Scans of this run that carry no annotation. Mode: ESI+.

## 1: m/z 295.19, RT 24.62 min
{"moz": [175.1285, 192.1784, 211.9088, 224.1528, 230.9703, 235.2034, 238.9857, 248.8370, 251.1227, 253.2001, 254.0180, 259.2349, 265.2654, 267.1272, 268.1249, 276.2768, 277.0490, 278.1581], "ab": [71, 92, 92, 108, 78, 94, 94, 122, 135, 161, 142, 77, 200, 201, 92, 97, 999, 303]}

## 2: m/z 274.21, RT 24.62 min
{"moz": [199.0254, 200.1407, 217.9500, 228.1047, 229.0684, 242.1329, 246.1291, 256.1265, 259.2703, 260.0085], "ab": [205, 390, 35, 36, 34, 999, 70, 269, 42, 103]}

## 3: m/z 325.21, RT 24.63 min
{"moz": [150.9058, 251.1913, 265.2394, 266.2383, 268.1394, 269.1749, 279.1747, 280.0279, 281.2207, 283.2034, 289.0081, 293.0477, 297.1660, 307.0259, 308.0552, 316.2176], "ab": [31, 59, 47, 44, 219, 999, 71, 72, 102, 61, 78, 32, 78, 509, 144, 31]}

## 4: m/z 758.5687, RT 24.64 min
{"moz": [317.1700, 326.1731, 337.0605, 400.2126, 466.2392, 475.0808, 476.4544, 504.4513, 537.9866, 584.5627, 603.9990, 622.0280, 671.1183, 722.0931, 729.1626, 739.8703, 740.6162, 741.4874], "ab": [397, 471, 371, 420, 738, 370, 225, 253, 265, 432, 353, 207, 183, 450, 274, 955, 274, 999]}

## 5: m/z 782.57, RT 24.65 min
{"moz": [409.3686, 445.0779, 480.4695, 509.3957, 573.1545, 608.3066, 654.4200, 662.5056, 664.2500, 703.2834, 709.4526, 734.0329, 736.1412, 743.8799, 763.5000, 764.1873, 765.4338], "ab": [162, 539, 603, 437, 668, 390, 346, 482, 48, 230, 316, 255, 740, 155, 42, 999, 548]}

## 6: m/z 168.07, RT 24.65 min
{"moz": [83.8986, 95.9149, 97.9483, 108.0008, 108.9026, 109.9377, 122.0003, 123.1077, 123.9119, 124.9644, 125.9340, 126.9941, 136.0158, 137.9339, 140.0758, 149.9338, 151.0585], "ab": [33, 90, 86, 92, 165, 40, 31, 31, 281, 159, 999, 311, 32, 292, 194, 578, 313]}

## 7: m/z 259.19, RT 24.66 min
{"moz": [199.0254, 200.2019, 213.0702, 214.0528, 214.9571, 216.2433, 217.0360, 218.0318, 227.1288, 229.1481, 231.1288, 232.1470, 241.0241, 242.1292], "ab": [39, 94, 73, 66, 72, 47, 126, 85, 31, 67, 152, 61, 999, 156]}

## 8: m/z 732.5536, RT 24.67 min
{"moz": [362.4438, 461.2871, 476.3915, 478.2397, 496.3120, 612.3254, 613.0213, 640.0590, 644.4802, 670.5886, 672.4632, 686.2363, 690.4917, 692.4117, 702.2913, 714.1544, 715.1276, 718.6380], "ab": [119, 165, 313, 149, 892, 565, 329, 227, 367, 329, 132, 191, 270, 434, 356, 984, 999, 448]}

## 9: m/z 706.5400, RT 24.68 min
{"moz": [333.4026, 358.2306, 386.1010, 414.4253, 430.0576, 436.4872, 446.1071, 551.1934, 560.8420, 605.4495, 619.9374, 627.3419, 642.8250, 648.5429, 662.9518, 670.4269, 688.2672, 689.2597], "ab": [401, 260, 207, 140, 413, 291, 477, 999, 230, 236, 227, 136, 148, 140, 475, 184, 852, 673]}

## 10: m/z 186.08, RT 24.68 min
{"moz": [97.9968, 100.0731, 123.9613, 125.9997, 127.0363, 127.9864, 130.0564, 138.0324, 139.8924, 140.9317, 144.0840, 157.9278, 167.9375], "ab": [39, 37, 43, 250, 39, 39, 80, 166, 125, 31, 363, 58, 999]}

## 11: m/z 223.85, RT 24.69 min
{"moz": [138.9308, 149.0438, 153.1705, 162.1256, 162.9534, 164.0925, 164.9085, 167.0562, 167.9323, 176.9905, 178.1459, 181.1127, 182.0978, 182.8510, 195.0201, 205.0916, 206.0031, 207.1684], "ab": [114, 94, 91, 90, 515, 204, 383, 150, 165, 573, 176, 285, 236, 999, 99, 994, 823, 105]}

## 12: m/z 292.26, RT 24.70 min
{"moz": [219.1521, 246.1116, 247.0551, 248.2320, 264.2256, 274.1313, 275.0681], "ab": [999, 45, 69, 59, 71, 288, 105]}

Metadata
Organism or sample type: Ircinia campana
Instrument: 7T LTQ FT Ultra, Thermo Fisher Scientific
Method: reverse phase LC, positive ESI, FT-ICR
Treatment: inhalant reef water
Setting: near-shore hard bottom reef
Material: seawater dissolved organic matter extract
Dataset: MetaboLights MTBLS281 - GNPS Sponge exhalent seawater contains a unique chemical profile of dissolved organic matter
